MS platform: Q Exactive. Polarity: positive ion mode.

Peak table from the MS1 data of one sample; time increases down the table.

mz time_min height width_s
311.252 2.42 9.5e4 29
305.250 2.42 8.2e4 32
224.128 2.42 6.6e4 58
177.112 2.42 6.5e4 29
266.173 2.42 4.6e4 12
212.149 2.45 1.7e5 32
196.097 2.45 1.2e5 30
183.149 2.45 1.1e5 32
198.149 2.45 8.7e4 44
458.150 2.45 6.4e4 30
174.113 2.45 6.0e4 30
116.071 2.45 6.0e4 55
185.056 2.47 3.2e5 32
428.084 2.47 2.3e5 33
192.159 2.47 2.1e5 29
114.091 2.47 2.1e5 36
451.063 2.47 1.8e5 36
215.066 2.47 1.3e5 45
215.055 2.47 1.3e5 29
526.159 2.47 6.9e4 32
441.332 2.47 6.3e4 29
164.067 2.47 5.3e4 21
255.061 2.50 3.8e5 30
602.240 2.50 2.0e5 24
496.128 2.50 1.6e5 46
444.079 2.50 1.4e5 27
574.104 2.50 1.1e5 46
588.194 2.50 6.9e4 26
188.128 2.50 5.4e4 17
302.098 2.52 4.1e5 32
175.071 2.52 9.7e4 21
172.097 2.52 5.6e4 26
277.199 2.52 4.5e4 9
89.060 2.55 5.9e4 33
274.092 2.55 5.6e4 23
217.082 2.55 5.5e4 26
213.087 2.55 5.0e4 32
778.572 2.55 4.4e4 18
524.140 2.58 4.4e5 53
451.124 2.58 1.5e5 62
139.087 2.58 1.3e5 36
256.064 2.58 5.1e4 9
158.118 2.58 5.1e4 12
128.071 2.58 5.0e4 44
239.066 2.58 4.3e4 8
528.154 2.58 4.1e4 14
138.091 2.60 2.2e5 38
545.069 2.60 1.7e5 50
272.087 2.60 1.5e5 36
198.087 2.60 1.4e5 33
523.143 2.60 1.1e5 41
556.167 2.60 9.1e4 114
139.123 2.60 8.4e4 35
287.087 2.60 7.5e4 30
573.108 2.60 6.3e4 39
256.102 2.60 5.8e4 41
222.052 2.60 5.5e4 17
606.132 2.60 5.5e4 32
677.217 2.60 5.4e4 20
544.072 2.60 5.3e4 33
221.053 2.60 4.8e4 15
472.135 2.63 4.1e5 62
270.108 2.63 1.8e5 35
457.076 2.63 1.1e5 46
181.026 2.63 1.1e5 26
610.175 2.63 9.4e4 48
495.131 2.63 8.8e4 44
230.066 2.63 8.6e4 33
156.138 2.63 6.6e4 65
490.064 2.63 4.4e4 12
169.134 2.65 1.9e5 35
396.113 2.65 7.5e4 32
506.116 2.68 2.3e5 47
332.331 2.68 1.9e5 44
341.170 2.68 5.4e4 27
248.076 2.68 5.3e4 32
228.086 2.70 1.2e5 36
133.086 2.70 7.2e4 38
262.092 2.70 4.9e4 26
518.188 2.73 2.2e5 38
292.029 2.73 7.4e4 23
543.066 2.73 6.2e4 24
172.049 2.73 4.8e4 11
130.086 2.75 1.8e5 38
213.160 2.75 1.2e5 85
473.139 2.75 6.5e4 47
473.071 2.75 5.9e4 44
432.237 2.75 5.0e4 24
406.078 2.75 4.9e4 11
486.126 2.78 4.3e5 33
168.123 2.78 2.5e5 32
520.188 2.78 1.9e5 32
95.024 2.78 1.7e5 33
467.119 2.78 1.5e5 61
100.076 2.78 1.3e5 44
90.091 2.78 7.2e4 130
470.096 2.78 6.5e4 15
716.185 2.78 6.4e4 32
130.050 2.78 5.9e4 36
187.054 2.78 5.2e4 20
753.166 2.78 4.8e4 26
110.024 2.80 3.6e5 32
528.099 2.80 3.5e5 44
264.118 2.80 2.5e5 5
223.092 2.80 2.3e5 32
443.060 2.80 2.3e5 56
565.165 2.80 2.2e5 6
269.074 2.80 1.9e5 29
497.068 2.80 1.5e5 32
453.124 2.80 1.2e5 65
197.129 2.80 1.2e5 39
199.144 2.80 1.1e5 32
139.050 2.80 1.1e5 38
436.137 2.80 9.3e4 23
113.035 2.80 8.1e4 32
975.178 2.80 7.3e4 21
259.042 2.80 6.9e4 49
213.123 2.80 5.6e4 46
333.334 2.80 4.9e4 21
202.107 2.80 4.7e4 20
720.551 2.80 4.7e4 14
491.081 2.83 1.1e5 38
161.044 2.83 9.0e4 41
258.108 2.83 8.4e4 30
496.147 2.83 5.6e4 17
143.045 2.83 5.3e4 21
156.066 2.83 4.9e4 18
202.180 2.85 1.6e5 41
244.042 2.85 9.0e4 26
104.034 2.85 8.3e4 41
174.040 2.85 7.0e4 27
86.060 2.85 6.3e4 59
574.178 2.85 5.9e4 17
191.066 2.85 5.8e4 27
99.055 2.85 5.7e4 41
182.093 2.85 4.9e4 11
469.073 2.88 1.8e5 24
256.093 2.88 1.8e5 26
208.154 2.88 1.5e5 41
485.129 2.88 1.1e5 35
487.159 2.88 1.1e5 42
183.113 2.88 1.0e5 42
514.157 2.88 9.7e4 12
327.066 2.88 9.7e4 24
205.051 2.88 7.6e4 29
774.152 2.88 5.2e4 20
490.064 2.88 5.1e4 9
214.071 2.88 4.9e4 15
296.097 2.88 4.8e4 17
476.090 2.90 3.6e5 76
415.065 2.90 3.5e5 42
271.092 2.90 2.5e5 107
204.050 2.90 1.9e5 35
160.061 2.90 1.4e5 39
132.066 2.90 1.2e5 68
290.069 2.90 1.1e5 23
775.148 2.90 1.1e5 33
463.065 2.90 1.0e5 33
721.140 2.90 1.0e5 35
229.082 2.90 9.6e4 39
74.060 2.90 8.7e4 51
169.097 2.90 8.5e4 33
375.072 2.90 8.2e4 20
437.121 2.90 8.2e4 20
176.055 2.90 8.1e4 39
414.069 2.90 8.1e4 44
145.030 2.90 8.0e4 33
277.219 2.90 7.9e4 29
170.092 2.90 7.8e4 18
369.102 2.90 7.6e4 42
596.161 2.90 6.5e4 12
229.155 2.90 6.3e4 32
125.035 2.90 5.7e4 21
255.170 2.90 5.5e4 20
811.665 2.90 4.8e4 12
485.047 2.90 4.6e4 12
528.175 2.90 4.6e4 15
491.060 2.93 1.8e5 68
482.131 2.93 7.0e4 15
188.128 2.93 6.7e4 23
289.055 2.93 5.6e4 12
455.178 2.93 5.3e4 12
514.083 2.93 4.0e4 17
446.095 2.95 1.8e5 35
367.134 2.95 1.3e5 35
298.096 2.95 9.5e4 29
246.170 2.95 6.0e4 9
431.039 2.95 5.9e4 17
131.082 2.95 5.8e4 20
146.980 2.98 2.9e5 68
222.061 2.98 1.9e5 35
542.153 2.98 1.5e5 23
216.050 2.98 1.5e5 32
305.303 2.98 1.3e5 42
572.162 2.98 7.6e4 24
509.129 2.98 7.3e4 32
239.087 2.98 6.3e4 12
284.294 2.98 5.5e4 14
103.955 2.98 4.6e4 14
282.098 2.98 4.5e4 12
510.124 3.00 2.9e5 35
184.108 3.00 2.5e5 33
248.113 3.00 1.4e5 30
537.185 3.00 9.8e4 18
124.059 3.00 7.4e4 23
306.081 3.00 7.1e4 56
167.093 3.00 7.1e4 33
261.058 3.00 6.4e4 14
405.131 3.00 5.2e4 8
198.076 3.03 4.6e5 27
264.107 3.03 2.9e5 38
170.118 3.03 1.4e5 41
172.060 3.03 9.1e4 42
180.066 3.03 5.7e4 27
492.114 3.03 5.0e4 24
236.076 3.03 4.8e4 6
126.055 3.03 4.6e4 9
474.090 3.05 4.9e5 70
246.097 3.05 3.0e5 39
448.094 3.05 1.3e5 36
156.029 3.05 8.6e4 44
477.091 3.05 8.6e4 62
216.087 3.05 8.2e4 60
230.102 3.05 6.4e4 47
597.159 3.05 5.3e4 24
126.066 3.05 5.2e4 11
142.086 3.05 5.2e4 44
731.605 3.05 4.7e4 6
567.135 3.08 1.7e5 33
347.079 3.08 1.1e5 36
453.104 3.08 8.0e4 53
368.118 3.08 5.7e4 23
207.018 3.08 5.6e4 39
345.097 3.11 1.7e5 12
386.086 3.11 1.5e5 11
240.086 3.11 8.6e4 32
239.175 3.11 7.7e4 27
200.055 3.11 7.3e4 53
186.040 3.11 6.8e4 14
442.063 3.11 6.7e4 38
296.114 3.11 6.7e4 6
363.107 3.11 6.0e4 11
423.141 3.13 3.0e5 17
422.157 3.13 3.0e5 11
157.170 3.13 2.8e5 56
364.104 3.13 2.7e5 17
380.134 3.13 2.4e5 12
628.168 3.13 2.1e5 18
412.126 3.13 1.9e5 18
350.125 3.13 1.8e5 15
366.155 3.13 1.8e5 17
398.146 3.13 1.5e5 14
711.187 3.13 1.4e5 26
454.099 3.13 1.4e5 39
189.087 3.13 1.3e5 42
588.138 3.13 1.3e5 11
434.057 3.13 1.3e5 26
414.141 3.13 1.2e5 17
587.141 3.13 1.1e5 6
540.154 3.13 1.0e5 12
428.106 3.13 9.2e4 17
600.175 3.13 8.1e4 17
276.019 3.13 7.3e4 24
277.072 3.16 4.1e5 23
483.167 3.16 3.1e5 12
435.054 3.16 2.8e5 29
347.054 3.16 1.4e5 26
326.145 3.16 1.3e5 15
129.035 3.16 1.0e5 26
231.067 3.16 1.0e5 18
627.172 3.16 8.9e4 32
159.046 3.16 8.1e4 24
404.100 3.16 7.8e4 35
352.121 3.16 7.8e4 24
633.124 3.16 7.8e4 20
350.037 3.16 7.3e4 32
451.028 3.16 6.9e4 9
277.015 3.18 2.9e5 33
294.098 3.18 2.1e5 17
330.084 3.18 2.0e5 23
219.067 3.18 8.7e4 12
237.023 3.18 7.7e4 23
141.035 3.18 6.8e4 17
508.076 3.18 6.0e4 12
271.064 3.21 3.4e5 36
255.034 3.21 2.9e5 35
133.049 3.21 2.8e5 23
326.109 3.21 1.3e5 12
249.077 3.21 1.3e5 21
232.081 3.21 1.2e5 45
276.076 3.21 1.1e5 23
187.041 3.21 9.1e4 54
187.108 3.21 8.6e4 35
188.019 3.21 5.9e4 18
250.092 3.21 5.9e4 17
395.146 3.23 3.9e5 24
246.061 3.23 2.4e5 26
347.144 3.23 1.5e5 33
342.134 3.23 1.5e5 29
657.179 3.23 1.3e5 30
409.126 3.23 1.2e5 15
368.099 3.23 9.6e4 32
447.130 3.23 8.9e4 27
254.037 3.23 8.5e4 39
514.083 3.23 7.9e4 35
629.184 3.23 7.7e4 18
164.092 3.23 7.2e4 17
422.145 3.23 6.9e4 17
412.161 3.23 6.7e4 15
226.092 3.23 6.6e4 32
333.140 3.23 5.4e4 14
275.087 3.26 2.6e5 35
512.159 3.26 2.2e5 24
457.097 3.26 1.5e5 33
207.074 3.26 1.3e5 24
451.136 3.26 6.5e4 11
697.170 3.26 5.8e4 14
535.110 3.26 5.8e4 26
403.065 3.28 1.7e5 36
137.071 3.28 1.3e5 38
185.084 3.28 9.8e4 27
186.089 3.28 8.4e4 29
185.100 3.28 7.8e4 17
177.057 3.28 6.9e4 20
384.119 3.28 6.6e4 12
616.132 3.28 6.4e4 27
118.050 3.28 5.9e4 32
202.071 3.31 3.6e5 27
245.077 3.31 2.6e5 48
358.079 3.31 1.9e5 20
541.216 3.31 1.6e5 45
318.087 3.31 1.4e5 17
201.056 3.31 1.3e5 29
146.118 3.31 1.2e5 35
128.042 3.31 1.2e5 24
271.044 3.31 1.2e5 24
178.071 3.31 1.2e5 30
142.050 3.31 9.2e4 50
113.067 3.31 8.2e4 9
372.130 3.31 7.7e4 23
510.162 3.31 5.1e4 23
222.097 3.33 1.4e5 29
397.113 3.33 1.4e5 32
271.109 3.33 1.3e5 15
149.071 3.33 1.1e5 32
344.134 3.33 9.9e4 27
371.124 3.33 9.4e4 21
375.049 3.33 8.3e4 23
185.101 3.33 8.1e4 21
287.056 3.33 5.8e4 44
458.094 3.36 3.1e5 35
515.079 3.36 2.1e5 100
463.049 3.36 1.3e5 30
273.071 3.36 9.2e4 36
621.087 3.36 6.1e4 8
152.071 3.38 2.5e5 26
260.076 3.38 1.0e5 101
259.062 3.38 8.6e4 24
156.077 3.38 8.2e4 14
200.055 3.38 6.5e4 14
380.099 3.38 5.4e4 14
114.068 3.41 9.4e4 23
486.089 3.41 8.6e4 35
187.096 3.41 7.8e4 27
142.086 3.41 4.8e4 12
439.136 3.43 8.5e4 30
131.034 3.43 5.7e4 18
396.150 3.43 5.6e4 18
748.614 3.43 4.7e4 14
289.072 3.46 4.3e5 17
271.074 3.46 3.5e5 32
497.190 3.46 8.9e4 23
168.123 3.46 5.9e4 12
212.164 3.46 4.9e4 9
250.092 3.46 4.8e4 8
214.071 3.48 3.5e5 30
219.097 3.48 3.5e5 33
288.076 3.48 9.7e4 12
462.053 3.48 6.4e4 24
224.128 3.48 5.8e4 23
229.155 3.48 5.2e4 23
101.071 3.51 3.0e5 42
174.076 3.51 2.0e5 23
340.104 3.51 1.8e5 29
230.066 3.51 9.2e4 66
150.113 3.51 7.9e4 23
523.206 3.51 7.0e4 38
284.294 3.51 6.3e4 12
169.134 3.51 4.8e4 15
168.066 3.53 1.8e5 30
272.077 3.53 6.1e4 30
231.124 3.53 4.7e4 14
231.097 3.56 4.0e5 33
243.097 3.56 1.3e5 71
218.102 3.56 9.3e4 57
488.178 3.56 8.9e4 31
686.191 3.56 8.5e4 20
270.108 3.56 5.4e4 9
186.076 3.58 2.5e5 55
156.066 3.58 6.7e4 48
